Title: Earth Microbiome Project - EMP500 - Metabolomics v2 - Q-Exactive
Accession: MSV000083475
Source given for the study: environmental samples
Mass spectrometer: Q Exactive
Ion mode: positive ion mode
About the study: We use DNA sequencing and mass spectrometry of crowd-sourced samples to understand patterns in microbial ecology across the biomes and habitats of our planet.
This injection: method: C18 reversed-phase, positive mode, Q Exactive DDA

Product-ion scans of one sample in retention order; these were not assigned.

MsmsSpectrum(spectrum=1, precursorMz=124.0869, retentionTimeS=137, mz_values=[124.087, 97.008], intensity_values=[999, 131])

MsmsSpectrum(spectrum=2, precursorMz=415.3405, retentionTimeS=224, mz_values=[415.341, 391.522, 266.848, 180.256, 148.112, 99.693, 89.684, 62.293, 56.741, 50.764, 50.261], intensity_values=[999, 55, 52, 56, 297, 40, 44, 41, 37, 36, 34])

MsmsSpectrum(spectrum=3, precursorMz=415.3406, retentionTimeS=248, mz_values=[415.340, 397.314, 379.301, 289.294, 237.778, 173.132, 165.880, 161.132, 159.116, 147.117, 133.100, 131.086, 121.101, 119.085, 107.085, 98.096, 81.070], intensity_values=[999, 11, 8, 6, 6, 8, 6, 10, 7, 8, 5, 5, 6, 7, 7, 9, 8])

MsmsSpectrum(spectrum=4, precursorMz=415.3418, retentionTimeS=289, mz_values=[415.339, 397.319, 385.798, 273.221, 272.209, 254.198, 230.121, 197.133, 161.133, 147.117, 137.929, 135.117, 126.127, 123.116, 121.101, 119.086, 115.969, 107.086, 105.070, 95.086, 93.070, 84.081, 81.070, 70.066, 67.054], intensity_values=[999, 36, 26, 33, 27, 31, 29, 28, 27, 32, 23, 25, 28, 23, 25, 36, 26, 30, 28, 37, 23, 47, 41, 22, 19])

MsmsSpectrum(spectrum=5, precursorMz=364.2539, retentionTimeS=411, mz_values=[364.252, 115.882, 94.026, 89.059, 85.101, 81.070, 72.997, 72.081, 69.070, 57.070, 51.901], intensity_values=[999, 38, 34, 48, 35, 38, 37, 65, 50, 63, 32])

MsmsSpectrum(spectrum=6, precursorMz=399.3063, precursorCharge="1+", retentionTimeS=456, mz_values=[399.308, 189.163, 185.922, 161.133, 147.116, 135.116, 109.101, 95.085, 81.070], intensity_values=[999, 31, 25, 41, 36, 46, 27, 34, 42])

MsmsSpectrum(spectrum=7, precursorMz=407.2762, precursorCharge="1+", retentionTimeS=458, mz_values=[407.276, 360.854, 309.741, 170.029, 81.070, 70.065], intensity_values=[999, 73, 70, 69, 56, 197])

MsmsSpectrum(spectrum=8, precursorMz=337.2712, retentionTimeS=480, mz_values=[337.270, 320.304, 219.879, 194.145, 187.147, 182.129, 109.101, 97.101, 95.085, 83.086, 81.070, 69.070, 67.054, 64.978, 57.070], intensity_values=[999, 48, 35, 44, 41, 34, 81, 61, 120, 83, 110, 64, 74, 36, 43])

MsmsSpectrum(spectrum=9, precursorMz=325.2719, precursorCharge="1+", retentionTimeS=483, mz_values=[325.270, 279.230, 204.121, 159.837, 147.117, 145.101, 121.101, 109.101, 95.086, 93.070, 89.875, 83.086, 81.070, 69.070, 67.054], intensity_values=[999, 156, 61, 55, 114, 52, 71, 79, 128, 56, 47, 78, 170, 69, 119])

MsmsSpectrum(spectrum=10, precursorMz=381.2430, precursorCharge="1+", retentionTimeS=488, mz_values=[381.243, 363.305, 363.231, 293.223, 270.199, 249.239, 227.143, 199.149, 197.132, 196.078, 173.132, 159.118, 155.010, 145.042, 135.117, 109.101, 107.085, 97.101, 95.086, 81.070, 69.070, 69.023, 63.915, 55.055], intensity_values=[999, 136, 112, 44, 63, 43, 62, 73, 64, 43, 63, 53, 70, 75, 53, 72, 62, 64, 87, 81, 101, 44, 48, 51])

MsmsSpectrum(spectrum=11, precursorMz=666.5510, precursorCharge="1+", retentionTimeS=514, mz_values=[145.122, 73.065, 55.055], intensity_values=[159, 999, 124])

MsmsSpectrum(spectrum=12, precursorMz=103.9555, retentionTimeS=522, mz_values=[62.929, 60.081, 58.066], intensity_values=[999, 37, 56])

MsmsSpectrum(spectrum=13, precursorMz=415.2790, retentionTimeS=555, mz_values=[415.277, 396.953, 365.786, 119.085, 104.992], intensity_values=[368, 44, 44, 999, 483])

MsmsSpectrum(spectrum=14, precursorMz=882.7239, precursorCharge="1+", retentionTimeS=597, mz_values=[145.122, 73.065, 55.055], intensity_values=[176, 999, 130])

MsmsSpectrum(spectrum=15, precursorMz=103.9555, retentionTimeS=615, mz_values=[71.921, 62.929, 51.981], intensity_values=[35, 999, 31])

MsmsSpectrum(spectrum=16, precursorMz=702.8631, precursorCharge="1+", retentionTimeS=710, mz_values=[690.324, 540.670, 430.916, 362.926, 294.939, 226.951, 158.964, 91.075, 90.977], intensity_values=[24, 22, 27, 162, 70, 999, 538, 22, 507])

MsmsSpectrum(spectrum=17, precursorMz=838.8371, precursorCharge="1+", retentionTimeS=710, mz_values=[773.106, 477.048, 468.776, 430.913, 362.926, 302.144, 226.951, 202.765, 158.964, 91.870, 90.977, 76.043], intensity_values=[66, 64, 56, 168, 221, 58, 999, 57, 624, 59, 393, 44])

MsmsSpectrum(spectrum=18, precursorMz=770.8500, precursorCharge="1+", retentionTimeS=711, mz_values=[444.703, 430.916, 362.927, 226.951, 158.964, 90.977, 64.024, 53.930], intensity_values=[46, 55, 147, 999, 642, 482, 41, 36])

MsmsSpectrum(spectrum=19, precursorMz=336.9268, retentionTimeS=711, mz_values=[308.902, 218.868, 200.952, 90.976, 64.978], intensity_values=[25, 24, 141, 24, 999])

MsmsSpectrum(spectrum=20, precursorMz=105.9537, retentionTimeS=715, mz_values=[105.953, 99.003, 97.008, 78.997, 65.026, 64.928, 60.987], intensity_values=[20, 91, 859, 129, 21, 999, 70])

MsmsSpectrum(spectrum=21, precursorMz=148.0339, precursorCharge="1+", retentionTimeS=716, mz_values=[143.028, 142.987, 142.025, 138.957, 130.029, 126.970, 125.019, 124.977, 124.968, 124.015, 123.964, 123.022, 121.973, 121.052, 120.965, 119.957, 107.060, 106.905, 105.954, 97.008, 78.901, 65.941, 64.928, 56.965], intensity_values=[127, 73, 124, 70, 182, 39, 707, 106, 440, 999, 542, 47, 84, 40, 251, 70, 101, 48, 62, 78, 35, 183, 235, 65])

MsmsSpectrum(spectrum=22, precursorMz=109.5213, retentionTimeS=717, mz_values=[96.009, 90.948, 87.004, 86.006, 77.999, 72.937, 67.935], intensity_values=[57, 28, 999, 58, 169, 34, 47])

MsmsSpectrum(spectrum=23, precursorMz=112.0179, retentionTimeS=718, mz_values=[107.012, 106.963, 98.007, 97.009, 89.002, 88.952, 88.004, 79.997, 71.940, 70.942], intensity_values=[23, 98, 492, 50, 952, 467, 96, 25, 71, 999])

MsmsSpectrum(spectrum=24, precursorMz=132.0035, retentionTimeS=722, mz_values=[122.019, 121.966, 117.959, 115.964, 113.964, 108.958, 108.914, 103.956, 99.003, 98.007, 97.009, 90.948, 90.903, 89.002, 88.004, 73.029, 72.937, 62.929], intensity_values=[483, 174, 28, 78, 575, 101, 35, 24, 272, 92, 249, 506, 257, 170, 395, 35, 999, 206])

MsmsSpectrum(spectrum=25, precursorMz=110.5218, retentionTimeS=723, mz_values=[97.009, 96.009, 90.948, 88.004, 87.004, 77.999, 72.937], intensity_values=[43, 70, 30, 99, 999, 149, 50])

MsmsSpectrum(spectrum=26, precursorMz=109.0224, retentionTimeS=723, mz_values=[96.009, 95.012, 90.948, 87.004, 86.006, 85.945, 77.999, 77.001, 74.998, 72.937, 68.943, 67.935], intensity_values=[92, 78, 53, 999, 726, 26, 109, 92, 21, 78, 49, 577])

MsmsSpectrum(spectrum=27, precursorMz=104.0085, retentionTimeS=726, mz_values=[99.003, 97.008, 78.997, 62.929, 60.987], intensity_values=[75, 999, 199, 310, 82])

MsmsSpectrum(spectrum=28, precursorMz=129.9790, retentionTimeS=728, mz_values=[129.979, 120.024, 113.964, 111.968, 106.963, 97.008, 96.009, 88.953, 87.004, 86.006, 77.999, 70.942], intensity_values=[26, 21, 265, 49, 35, 94, 112, 145, 999, 57, 95, 67])

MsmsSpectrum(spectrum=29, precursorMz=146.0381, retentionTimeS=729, mz_values=[142.024, 124.015, 123.964, 123.023, 123.016, 122.969, 122.962, 122.019, 121.966, 119.975, 118.967, 108.087, 105.954, 104.908, 104.009, 103.956, 102.990, 97.007, 97.002, 90.948, 86.955, 78.997, 64.928, 63.928, 62.929, 60.987, 55.935], intensity_values=[46, 480, 876, 739, 96, 254, 76, 999, 324, 47, 191, 30, 94, 36, 36, 35, 55, 214, 34, 39, 35, 57, 162, 26, 133, 27, 40])

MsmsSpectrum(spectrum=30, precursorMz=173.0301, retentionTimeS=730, mz_values=[150.014, 149.940, 132.003, 131.974, 131.930, 122.019, 113.963, 99.003, 97.007, 90.903], intensity_values=[999, 182, 105, 80, 55, 552, 28, 129, 24, 56])

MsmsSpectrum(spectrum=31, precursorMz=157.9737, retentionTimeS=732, mz_values=[134.972, 129.978, 125.002, 116.961, 115.964, 111.968, 106.992, 102.091, 97.008, 89.921, 78.997, 75.935, 74.938, 60.020], intensity_values=[56, 33, 999, 35, 68, 52, 509, 35, 453, 26, 113, 29, 31, 24])

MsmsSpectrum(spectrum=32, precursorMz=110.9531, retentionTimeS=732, mz_values=[108.958, 106.015, 99.013, 97.010, 96.009, 90.948, 88.952, 88.004, 87.004, 78.999, 77.999, 72.937, 70.942, 69.943, 69.934, 67.935, 56.965, 51.940], intensity_values=[20, 31, 29, 597, 69, 48, 76, 999, 559, 24, 36, 38, 188, 61, 169, 65, 27, 70])

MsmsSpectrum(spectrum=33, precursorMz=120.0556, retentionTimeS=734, mz_values=[120.056, 102.013, 97.008, 96.941, 88.952, 78.997, 78.931, 70.942, 61.005, 60.987, 59.988], intensity_values=[999, 66, 699, 109, 29, 124, 211, 52, 25, 26, 25])
